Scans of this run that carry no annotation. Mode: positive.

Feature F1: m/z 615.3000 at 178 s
x: [91.0535, 115.1499, 116.0664, 268.1243, 268.1661, 286.1407, 287.1400, 325.1516, 368.1603, 382.1839, 383.1927, 384.1988, 410.1796, 440.2156, 472.7384, 529.7742, 558.2672, 615.3004]
height: [19, 20, 36, 38, 20, 100, 24, 50, 20, 23, 72, 20, 55, 63, 31, 18, 25, 46]

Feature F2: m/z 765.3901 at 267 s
x: [105.1093, 125.0336, 130.0443, 140.0667, 155.0877, 226.1535, 302.1483, 422.1367, 436.2538, 446.2378, 472.9687, 517.7768, 555.2933, 562.8425, 567.9806, 578.1595, 650.1630, 728.1277]
height: [13, 13, 12, 13, 13, 11, 100, 11, 16, 14, 15, 13, 15, 12, 14, 11, 13, 13]

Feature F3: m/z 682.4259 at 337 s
x: [135.0010, 166.1591, 178.9976, 216.9021, 217.1950, 300.0244, 389.9534, 409.1645, 410.1645, 420.0688, 450.9031, 453.0161, 454.0068, 466.8972, 471.0558, 524.8942, 541.0248, 555.9316]
height: [18, 13, 16, 12, 11, 12, 11, 100, 12, 11, 11, 11, 11, 11, 14, 11, 11, 13]

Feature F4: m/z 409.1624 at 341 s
x: [109.0991, 110.0764, 117.9115, 125.0003, 125.0314, 172.0480, 181.1342, 190.0545, 195.0998, 204.8425, 208.9657, 216.1268, 247.1420, 321.1570, 336.1406, 339.2323, 365.3049, 409.1606]
height: [9, 12, 9, 12, 9, 10, 11, 8, 9, 9, 9, 9, 8, 11, 10, 9, 11, 100]

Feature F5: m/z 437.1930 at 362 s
x: [58.9769, 114.1004, 123.1160, 135.0006, 135.0749, 137.1320, 141.0731, 164.9185, 176.0681, 184.0730, 205.0531, 223.1977, 260.1467, 263.9278, 271.1722, 286.8130, 316.1254, 437.1924]
height: [7, 9, 10, 10, 8, 10, 8, 10, 10, 9, 7, 9, 8, 9, 9, 8, 8, 100]

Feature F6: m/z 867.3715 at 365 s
x: [125.0336, 184.0741, 188.1762, 195.0331, 355.1949, 428.5074, 430.7696, 451.1855, 452.1114, 453.1674, 454.1700, 454.3156, 455.1709, 456.1673, 456.7000, 462.2436, 485.9614, 575.9579]
height: [3, 4, 3, 3, 4, 4, 3, 3, 3, 100, 26, 3, 14, 5, 3, 3, 3, 3]

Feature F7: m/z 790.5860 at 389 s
x: [107.9613, 125.0047, 184.0730, 185.0749, 186.0768, 233.1756, 239.8585, 291.2129, 295.1716, 342.9426, 375.2209, 437.1996, 530.1304, 595.6646, 603.9948, 605.5530, 666.4788, 790.5822]
height: [10, 9, 100, 20, 10, 13, 12, 9, 9, 11, 9, 9, 10, 11, 9, 15, 10, 15]

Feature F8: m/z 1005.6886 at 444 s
x: [104.1030, 127.1073, 184.0686, 365.2953, 504.3092, 523.1148, 524.3706, 525.3724, 525.4635, 526.2833, 526.3694, 527.3060, 527.3874, 546.3552, 642.1995, 680.3818, 767.3277, 824.1860]
height: [6, 5, 13, 5, 10, 5, 100, 19, 11, 14, 7, 5, 5, 12, 5, 5, 5, 5]

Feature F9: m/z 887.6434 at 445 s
x: [86.0940, 104.1072, 104.1273, 149.0186, 283.0135, 292.0143, 298.9954, 341.3104, 487.2831, 488.2816, 529.2799, 542.3248, 546.3539, 547.3533, 627.5453, 660.1309, 705.7943, 726.8252]
height: [17, 22, 13, 13, 22, 11, 10, 12, 18, 13, 11, 13, 100, 47, 22, 10, 12, 13]

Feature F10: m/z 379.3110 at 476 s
x: [80.9440, 87.0429, 116.0046, 136.9319, 182.0826, 182.1069, 182.8185, 183.0884, 195.0908, 209.1068, 237.1388, 237.2062, 245.0061, 253.0777, 293.3136, 338.2765, 343.2266, 379.3124]
height: [5, 4, 4, 4, 27, 5, 7, 13, 9, 5, 4, 6, 6, 6, 6, 4, 4, 100]

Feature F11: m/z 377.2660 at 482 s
x: [132.1085, 136.9271, 148.9964, 159.0864, 178.0385, 182.0829, 184.0762, 195.0866, 196.0959, 204.9448, 213.1067, 253.0266, 302.0693, 302.2905, 350.2666, 350.7057, 357.2583, 361.3542]
height: [38, 34, 38, 60, 28, 100, 33, 41, 29, 45, 27, 30, 28, 30, 32, 21, 23, 25]

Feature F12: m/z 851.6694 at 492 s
x: [86.1161, 98.1009, 104.1049, 184.0719, 204.0851, 229.1800, 230.0415, 265.2503, 314.2761, 575.5067, 575.8486, 591.5368, 633.6289, 755.5997, 792.5837, 794.5848, 848.6387, 851.6650]
height: [17, 19, 20, 100, 34, 20, 17, 23, 20, 29, 20, 21, 17, 17, 17, 30, 31, 18]

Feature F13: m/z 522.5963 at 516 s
x: [96.0752, 125.0042, 160.1206, 176.0911, 184.0706, 193.0553, 211.0939, 229.1610, 231.1424, 255.0663, 258.8968, 270.3141, 361.2397, 389.1787, 419.2647, 421.2411, 426.3926, 522.5934]
height: [11, 8, 8, 8, 14, 11, 9, 11, 8, 8, 8, 10, 9, 9, 8, 8, 9, 100]

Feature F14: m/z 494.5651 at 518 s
x: [125.0023, 140.0665, 140.0830, 164.0208, 170.0895, 184.0759, 199.0371, 221.9517, 248.2679, 251.0603, 271.2929, 283.1480, 284.1156, 382.1683, 423.9597, 481.2571, 484.8748, 494.5665]
height: [15, 24, 15, 12, 14, 12, 14, 15, 14, 11, 12, 11, 12, 14, 12, 12, 11, 100]

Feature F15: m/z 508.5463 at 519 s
x: [142.0500, 159.0190, 166.8465, 169.9836, 184.0758, 247.2234, 255.2485, 280.2160, 283.1788, 286.9951, 290.1254, 329.1724, 444.0363, 458.4652, 466.2189, 492.5471, 504.3049, 508.5457]
height: [12, 17, 14, 12, 13, 10, 11, 10, 21, 13, 11, 12, 11, 10, 10, 12, 11, 100]

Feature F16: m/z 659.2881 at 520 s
x: [95.0842, 184.0703, 189.1644, 253.1940, 263.2495, 264.2665, 383.3271, 483.3482, 495.2661, 496.4154, 522.5187, 526.1730, 551.3406, 582.2419, 582.2794, 599.4008, 656.5897, 659.2879]
height: [11, 10, 8, 11, 12, 24, 9, 9, 12, 9, 10, 8, 9, 9, 11, 13, 9, 100]

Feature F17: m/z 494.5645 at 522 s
x: [85.0970, 133.0835, 136.0769, 140.0736, 151.9814, 169.0204, 180.1107, 184.0766, 221.1942, 227.0899, 254.0472, 265.2466, 280.2354, 283.1213, 337.0446, 366.8617, 389.2699, 494.5651]
height: [10, 10, 8, 8, 9, 9, 8, 12, 9, 8, 13, 11, 9, 11, 9, 11, 8, 100]

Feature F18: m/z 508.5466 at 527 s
x: [102.0924, 125.0958, 126.1273, 133.0584, 140.0642, 145.0987, 184.0701, 256.3036, 257.0999, 314.2334, 325.2775, 361.2975, 409.2000, 410.4233, 450.4129, 506.3687, 506.4492, 508.5453]
height: [9, 9, 13, 9, 9, 13, 10, 9, 11, 9, 9, 8, 9, 8, 11, 12, 9, 100]

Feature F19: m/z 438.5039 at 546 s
x: [119.0865, 123.0851, 171.1153, 184.0756, 214.2168, 214.2613, 241.0731, 242.0927, 278.0436, 290.9281, 307.1034, 336.2314, 340.3156, 341.1485, 358.2849, 367.3953, 399.7888, 438.5047]
height: [15, 13, 15, 14, 13, 16, 15, 11, 15, 10, 15, 15, 12, 13, 11, 13, 13, 100]

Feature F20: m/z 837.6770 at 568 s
x: [124.9975, 146.9863, 184.0723, 208.0036, 217.0976, 474.4819, 577.5302, 578.5243, 655.5764, 656.4873, 738.6126, 776.6002, 777.5992, 778.6083, 780.5778, 782.5690, 783.5693, 835.5413]
height: [15, 12, 100, 11, 12, 12, 23, 13, 14, 12, 13, 16, 14, 21, 12, 21, 14, 15]

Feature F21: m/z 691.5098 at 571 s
x: [136.1207, 154.0813, 184.0717, 204.0810, 231.2030, 235.2102, 265.2689, 311.3185, 319.2139, 339.2836, 340.3051, 490.5019, 513.8745, 548.5532, 551.5140, 688.6854, 689.4969, 691.5146]
height: [11, 10, 54, 10, 11, 10, 11, 10, 14, 12, 12, 10, 10, 11, 13, 10, 24, 100]

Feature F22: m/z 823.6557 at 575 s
x: [164.9463, 184.0730, 185.0759, 244.2717, 267.2804, 305.9794, 306.1283, 423.3226, 424.3253, 425.3297, 441.3326, 573.4743, 639.6716, 640.4933, 763.4872, 765.4958, 766.5623, 823.6559]
height: [8, 100, 13, 9, 9, 29, 9, 99, 39, 11, 27, 8, 8, 10, 16, 13, 11, 13]

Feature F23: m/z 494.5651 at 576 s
x: [98.9887, 123.0451, 128.1421, 139.1432, 149.1322, 193.1549, 201.0950, 211.8544, 270.2457, 270.3104, 311.1780, 341.3533, 392.3030, 394.3452, 402.7704, 420.3607, 491.9730, 494.5655]
height: [3, 2, 2, 2, 2, 2, 3, 3, 2, 4, 2, 2, 2, 2, 2, 2, 3, 100]

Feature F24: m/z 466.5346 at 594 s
x: [118.0905, 132.1015, 133.0927, 181.1206, 183.0600, 205.1752, 217.1887, 239.1476, 240.0677, 242.2889, 262.1767, 290.1823, 322.3333, 326.3107, 347.4038, 409.4491, 428.4906, 466.5327]
height: [5, 5, 5, 5, 5, 6, 5, 5, 5, 8, 5, 5, 6, 5, 5, 6, 6, 100]

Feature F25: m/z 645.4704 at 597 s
x: [136.0632, 137.0854, 143.1062, 175.1355, 196.1341, 199.1355, 207.9325, 231.2218, 264.2695, 304.3194, 311.2630, 433.2943, 434.3749, 485.3482, 508.3033, 607.4785, 643.4444, 645.4738]
height: [11, 22, 14, 17, 11, 15, 13, 12, 32, 16, 14, 11, 12, 12, 12, 14, 12, 100]

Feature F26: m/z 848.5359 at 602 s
x: [146.9756, 184.0726, 185.0722, 250.2534, 263.1273, 353.3278, 506.4901, 524.3017, 597.4925, 659.5993, 662.6077, 721.4738, 722.4768, 734.5840, 780.5533, 781.5529, 782.5689, 788.5734]
height: [17, 100, 19, 14, 11, 10, 9, 10, 13, 10, 21, 13, 11, 10, 47, 15, 15, 10]

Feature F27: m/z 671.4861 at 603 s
x: [182.8721, 199.0403, 214.0976, 266.2755, 279.2384, 282.2828, 311.2969, 319.2221, 333.2059, 338.2799, 356.3011, 376.2462, 440.3617, 575.5034, 610.3786, 667.5883, 669.4744, 671.4883]
height: [10, 9, 13, 11, 11, 10, 9, 17, 10, 12, 10, 10, 11, 11, 10, 10, 15, 100]

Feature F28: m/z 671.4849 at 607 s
x: [146.9894, 157.0968, 177.1510, 184.0782, 219.2032, 235.2015, 241.1995, 245.2235, 252.1230, 264.2696, 265.2711, 309.2564, 312.2996, 335.2201, 337.2774, 339.2794, 669.4715, 671.4852]
height: [13, 10, 11, 15, 12, 10, 11, 11, 12, 27, 11, 12, 11, 13, 10, 14, 20, 100]

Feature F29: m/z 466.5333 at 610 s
x: [85.0987, 97.0991, 100.0736, 127.0778, 152.1112, 187.1682, 213.0107, 214.2527, 215.0348, 242.2834, 256.2206, 271.3189, 310.2812, 376.1614, 387.3306, 463.1237, 464.4232, 466.5343]
height: [2, 2, 3, 2, 3, 3, 2, 4, 3, 3, 2, 2, 2, 2, 2, 2, 3, 100]

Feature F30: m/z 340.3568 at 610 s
x: [79.0732, 111.1152, 124.9978, 153.0705, 174.0634, 189.1263, 199.0790, 213.1064, 215.0960, 228.2295, 239.1413, 240.0891, 264.2664, 270.3244, 297.1450, 308.1349, 325.1300, 340.3573]
height: [7, 8, 9, 10, 6, 9, 10, 7, 7, 6, 7, 7, 6, 7, 9, 10, 8, 100]

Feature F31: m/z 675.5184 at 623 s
x: [113.0961, 164.1509, 166.0975, 364.2928, 395.2390, 407.3927, 420.3415, 449.3844, 537.5129, 538.5320, 560.4257, 563.3829, 607.4050, 662.8659, 672.4873, 673.5020, 673.5604, 675.5194]
height: [17, 15, 19, 13, 13, 14, 13, 14, 22, 13, 13, 14, 13, 15, 26, 100, 17, 36]

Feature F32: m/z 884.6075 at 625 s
x: [86.0975, 184.0717, 275.2099, 283.0196, 313.2755, 338.1660, 509.3745, 541.5186, 599.5156, 630.9736, 715.5546, 725.5823, 853.4831, 880.4895, 881.4948, 881.8051, 882.5037, 884.6082]
height: [9, 16, 8, 21, 8, 7, 8, 8, 8, 7, 7, 7, 8, 12, 10, 7, 7, 100]

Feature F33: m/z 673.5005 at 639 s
x: [80.9474, 139.0684, 231.2125, 277.2186, 300.3062, 312.7093, 321.2386, 335.2210, 361.2672, 375.2438, 377.2759, 392.2486, 476.1858, 541.3429, 561.2772, 615.4740, 671.4843, 673.4996]
height: [11, 10, 10, 8, 8, 8, 8, 10, 8, 8, 9, 8, 8, 8, 8, 8, 43, 100]

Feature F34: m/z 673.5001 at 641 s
x: [161.1237, 176.0360, 227.1227, 244.9401, 277.2184, 287.2300, 333.1946, 335.2083, 362.3369, 363.7687, 389.2265, 561.3098, 604.6536, 670.6118, 670.6566, 671.4827, 671.6866, 673.5005]
height: [11, 11, 11, 11, 11, 10, 10, 16, 10, 11, 21, 11, 10, 10, 13, 100, 12, 71]

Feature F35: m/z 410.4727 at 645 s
x: [140.0808, 156.0771, 168.0864, 184.0732, 190.1064, 216.2634, 227.1052, 230.1259, 243.2820, 284.2903, 286.1233, 291.0164, 311.1404, 315.8639, 347.3043, 352.1668, 393.2852, 410.4736]
height: [8, 8, 10, 8, 6, 10, 6, 12, 13, 7, 11, 7, 9, 8, 8, 10, 7, 100]

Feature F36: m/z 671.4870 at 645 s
x: [99.0760, 171.1024, 187.0708, 199.0851, 253.2788, 261.2252, 275.2070, 283.2769, 307.1140, 311.2957, 339.2848, 350.1924, 354.2702, 613.5250, 647.4490, 656.6673, 669.4179, 671.4864]
height: [17, 15, 15, 12, 12, 13, 12, 15, 11, 15, 20, 12, 11, 11, 12, 14, 15, 100]

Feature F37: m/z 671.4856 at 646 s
x: [153.1281, 165.0868, 204.1230, 214.1468, 265.2756, 277.2125, 333.2010, 334.2075, 335.2206, 339.2914, 340.2859, 341.2988, 379.1199, 420.2840, 433.2855, 493.3863, 669.4854, 671.4843]
height: [14, 19, 14, 13, 16, 15, 14, 14, 17, 17, 22, 17, 14, 19, 17, 15, 23, 100]

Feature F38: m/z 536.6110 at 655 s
x: [238.2534, 254.2446, 264.2662, 281.2910, 282.2770, 282.3156, 283.2849, 283.3315, 284.3329, 294.2767, 299.3049, 300.3076, 310.3098, 406.2247, 437.1830, 491.4004, 521.5881, 536.6142]
height: [8, 15, 13, 25, 100, 12, 13, 8, 9, 7, 26, 11, 9, 8, 8, 8, 10, 41]

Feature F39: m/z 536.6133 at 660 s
x: [58.0099, 81.0656, 89.1061, 176.0656, 201.1292, 243.9333, 254.2518, 254.2835, 256.2640, 257.2707, 264.2673, 270.3116, 282.2780, 283.2798, 284.2969, 299.3057, 313.1419, 536.6144]
height: [12, 13, 15, 14, 17, 12, 13, 33, 13, 14, 15, 13, 100, 24, 20, 43, 13, 64]

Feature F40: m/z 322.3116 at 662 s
x: [98.0587, 110.0600, 111.0570, 121.0822, 145.0345, 169.0779, 241.1200, 243.8316, 247.1331, 262.1165, 265.1796, 278.2797, 286.2651, 291.1119, 319.1697, 320.2073, 320.3104, 322.3088]
height: [13, 7, 9, 10, 6, 6, 9, 8, 7, 8, 9, 9, 12, 7, 10, 10, 10, 100]

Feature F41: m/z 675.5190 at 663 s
x: [89.0537, 101.0567, 144.0783, 217.1071, 249.1118, 270.9727, 285.2230, 321.2393, 423.2978, 452.4452, 493.2726, 502.4897, 548.2853, 639.7437, 658.5259, 673.4913, 673.6512, 675.5169]
height: [19, 18, 16, 18, 15, 14, 14, 17, 15, 14, 15, 17, 14, 13, 14, 24, 18, 100]

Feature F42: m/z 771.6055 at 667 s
x: [79.0482, 86.0935, 143.0699, 164.0069, 175.1294, 184.0708, 209.0941, 219.2053, 452.2779, 493.3847, 585.4788, 605.5643, 627.5321, 628.5422, 629.5363, 768.5601, 769.5654, 771.5970]
height: [16, 18, 14, 16, 14, 100, 14, 15, 16, 22, 15, 17, 16, 27, 20, 22, 18, 24]

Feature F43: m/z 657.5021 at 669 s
x: [93.0669, 95.0866, 100.0771, 133.0875, 137.1311, 283.2574, 287.9941, 293.9553, 373.2268, 376.2437, 410.4613, 588.5242, 589.5389, 618.4004, 654.6696, 655.4897, 655.6956, 657.5032]
height: [13, 16, 19, 13, 16, 13, 13, 15, 13, 12, 13, 26, 17, 14, 13, 100, 14, 69]

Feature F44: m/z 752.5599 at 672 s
x: [119.0360, 178.1359, 181.0611, 184.0713, 216.1199, 233.0197, 235.0665, 253.0677, 316.2050, 331.2548, 336.3650, 389.3038, 588.5300, 685.4664, 688.6177, 743.0367, 750.7457, 752.5638]
height: [19, 20, 20, 38, 23, 20, 19, 28, 20, 18, 18, 22, 30, 24, 21, 19, 20, 100]

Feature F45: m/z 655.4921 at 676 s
x: [101.0748, 101.0968, 167.1422, 176.0632, 226.9829, 282.2767, 318.2090, 319.2286, 339.2831, 448.3621, 518.9955, 550.6254, 558.5463, 570.5621, 588.5307, 600.5151, 607.6465, 655.4919]
height: [10, 9, 11, 7, 8, 8, 9, 10, 11, 8, 8, 8, 8, 9, 12, 9, 8, 100]

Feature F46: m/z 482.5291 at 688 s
x: [86.0973, 151.9173, 198.9890, 205.0950, 226.1975, 228.2308, 229.2724, 230.2438, 254.2842, 255.2928, 256.2625, 271.1286, 279.1144, 324.3200, 464.5209, 480.5115, 480.5431, 482.5267]
height: [10, 9, 9, 10, 10, 9, 9, 15, 24, 9, 20, 11, 9, 10, 21, 100, 61, 74]

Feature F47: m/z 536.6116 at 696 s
x: [133.0811, 162.0509, 225.0374, 264.2661, 268.2939, 270.3089, 281.0549, 282.2763, 283.2848, 284.2985, 284.3349, 299.0584, 300.0528, 300.3104, 306.9807, 415.0376, 534.4924, 536.6110]
height: [19, 19, 19, 27, 20, 20, 34, 74, 31, 38, 24, 85, 22, 19, 20, 28, 31, 100]

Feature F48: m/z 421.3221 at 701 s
x: [89.0555, 181.0726, 197.0733, 211.0876, 221.0675, 224.0910, 234.0385, 244.8471, 252.1199, 256.1382, 322.1373, 343.1672, 361.1842, 402.2609, 403.3122, 403.3660, 404.3208, 421.3202]
height: [13, 9, 12, 10, 12, 11, 10, 9, 12, 11, 11, 9, 13, 12, 10, 10, 11, 100]

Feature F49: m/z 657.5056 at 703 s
x: [131.0841, 133.0832, 179.1803, 203.1154, 208.1352, 293.2814, 313.2746, 317.2029, 319.2260, 337.2644, 339.2908, 353.2704, 356.0557, 377.2786, 457.3866, 588.5358, 655.4918, 657.5041]
height: [11, 12, 11, 11, 13, 10, 13, 11, 10, 14, 13, 12, 11, 15, 11, 13, 21, 100]

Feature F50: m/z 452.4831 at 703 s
x: [133.0602, 158.9605, 162.0456, 169.1595, 176.0752, 178.0114, 184.9741, 216.9245, 226.2482, 228.2281, 230.2425, 242.8470, 255.2885, 315.0822, 335.3779, 419.8345, 450.3101, 452.4851]
height: [36, 34, 35, 29, 30, 38, 35, 35, 38, 35, 29, 30, 28, 35, 36, 34, 35, 100]

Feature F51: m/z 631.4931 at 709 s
x: [83.0646, 155.1793, 167.0982, 183.1329, 184.0730, 196.1035, 208.8939, 251.2371, 281.2417, 313.2748, 317.2101, 319.2258, 321.2380, 375.2506, 376.2603, 530.3935, 629.4622, 631.4907]
height: [3, 4, 3, 4, 4, 3, 4, 3, 3, 4, 3, 5, 4, 7, 5, 3, 4, 100]

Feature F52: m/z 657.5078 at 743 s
x: [95.0803, 103.0708, 162.9989, 177.0847, 189.0742, 190.9182, 218.9176, 264.2697, 317.2045, 318.2085, 339.1829, 339.3000, 381.9467, 385.1936, 524.0006, 587.4783, 588.5339, 657.5003]
height: [15, 18, 21, 15, 16, 18, 15, 17, 19, 15, 20, 19, 21, 15, 15, 15, 35, 100]

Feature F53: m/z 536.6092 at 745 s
x: [97.1007, 119.0815, 128.9554, 147.0152, 189.0269, 190.0224, 254.2815, 255.1166, 264.2646, 281.1102, 282.2766, 337.3607, 354.8296, 491.4167, 492.5423, 493.4413, 533.5521, 536.6091]
height: [16, 17, 24, 17, 17, 17, 26, 19, 26, 23, 76, 24, 15, 20, 24, 33, 19, 100]

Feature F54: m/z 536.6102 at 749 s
x: [133.0992, 148.8869, 162.0496, 170.1357, 207.0211, 228.2261, 239.9777, 254.2844, 264.2668, 265.2697, 282.2771, 296.3295, 302.0165, 336.3616, 523.5581, 533.5457, 534.4258, 536.6078]
height: [12, 12, 12, 12, 13, 12, 13, 27, 100, 30, 32, 12, 15, 12, 14, 23, 13, 73]

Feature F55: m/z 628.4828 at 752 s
x: [107.0843, 111.1124, 115.1124, 152.9670, 157.9938, 158.0213, 225.1720, 298.0689, 303.1527, 313.2817, 452.3901, 520.5760, 560.4998, 561.2729, 561.4971, 562.5081, 571.3585, 575.0188]
height: [16, 16, 15, 13, 18, 13, 16, 15, 18, 15, 14, 19, 100, 15, 72, 28, 15, 13]

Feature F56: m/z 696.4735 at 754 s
x: [84.9463, 89.0587, 120.9610, 153.0782, 177.1158, 240.2668, 311.2987, 323.1640, 333.1894, 399.9417, 560.4993, 560.5767, 561.5002, 562.2687, 562.5114, 629.4935, 675.8791, 694.6287]
height: [9, 11, 8, 7, 7, 7, 11, 7, 7, 9, 100, 7, 56, 7, 16, 7, 8, 19]

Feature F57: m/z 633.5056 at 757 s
x: [94.0652, 154.9387, 162.1319, 267.0429, 282.2749, 294.2086, 313.2926, 341.3139, 354.3328, 391.3351, 448.4187, 516.4464, 560.4871, 561.5025, 562.5048, 567.4106, 573.4117, 633.5060]
height: [14, 15, 14, 14, 12, 16, 13, 12, 13, 15, 14, 14, 18, 14, 36, 13, 12, 100]

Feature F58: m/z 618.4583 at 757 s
x: [80.9491, 111.0963, 117.0557, 137.0920, 214.1348, 225.1018, 226.9488, 286.1494, 311.2972, 359.0620, 510.5588, 560.5020, 561.5080, 562.5107, 602.6262, 614.3408, 615.5848, 616.5809]
height: [15, 17, 22, 16, 15, 16, 16, 20, 14, 16, 14, 100, 21, 29, 14, 14, 21, 32]

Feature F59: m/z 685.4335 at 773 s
x: [97.0969, 195.9718, 261.0055, 264.2708, 283.2768, 289.1562, 330.8462, 365.1681, 370.1270, 451.2342, 543.4799, 552.3320, 560.5044, 642.5135, 675.6990, 683.4619, 683.5658, 685.4356]
height: [9, 8, 9, 9, 9, 8, 10, 8, 9, 8, 8, 8, 10, 9, 10, 9, 8, 100]

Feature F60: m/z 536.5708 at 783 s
x: [114.0865, 134.0151, 151.0918, 234.9921, 263.2892, 264.2654, 264.3063, 265.2711, 268.3006, 281.2921, 282.2769, 282.3275, 284.2931, 285.3020, 288.2731, 299.3036, 471.0335, 536.5745]
height: [10, 8, 7, 9, 8, 67, 9, 11, 13, 9, 19, 7, 9, 14, 8, 14, 7, 100]

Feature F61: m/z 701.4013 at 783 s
x: [80.9432, 87.0976, 143.0145, 155.1777, 165.0853, 174.1434, 183.1714, 184.0712, 185.0704, 226.9501, 265.2638, 292.2321, 339.2752, 514.4613, 528.7897, 634.5112, 698.5952, 701.3949]
height: [11, 8, 9, 10, 11, 9, 12, 100, 12, 8, 10, 10, 15, 10, 10, 8, 8, 8]

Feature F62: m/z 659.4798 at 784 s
x: [127.1418, 184.1358, 252.2659, 383.1387, 399.6816, 439.1482, 439.2032, 495.2596, 549.7839, 551.3226, 552.3198, 590.4742, 591.4843, 593.5009, 607.2814, 607.3922, 613.5469, 656.5995]
height: [12, 11, 11, 12, 15, 12, 24, 100, 12, 95, 18, 11, 14, 14, 12, 47, 14, 11]

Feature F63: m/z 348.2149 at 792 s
x: [83.0567, 121.0755, 125.0693, 147.1512, 148.0861, 150.0660, 165.1141, 166.0979, 189.1125, 192.0770, 206.1402, 208.0847, 230.1437, 248.1508, 249.1497, 275.1578, 290.1649, 293.1673]
height: [25, 16, 16, 13, 84, 14, 45, 13, 53, 14, 100, 14, 13, 46, 23, 13, 13, 13]

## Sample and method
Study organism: Homo sapiens
MS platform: maXis
Preparation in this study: Sputum-derived communities cultured in tubes, sectioned by depth, extracted with solvent; LC-MS/MS on a Bruker maXis.
Treatment: tobramycin
Material: sputum culture section
Study: 3D WinCF Tubes
Repository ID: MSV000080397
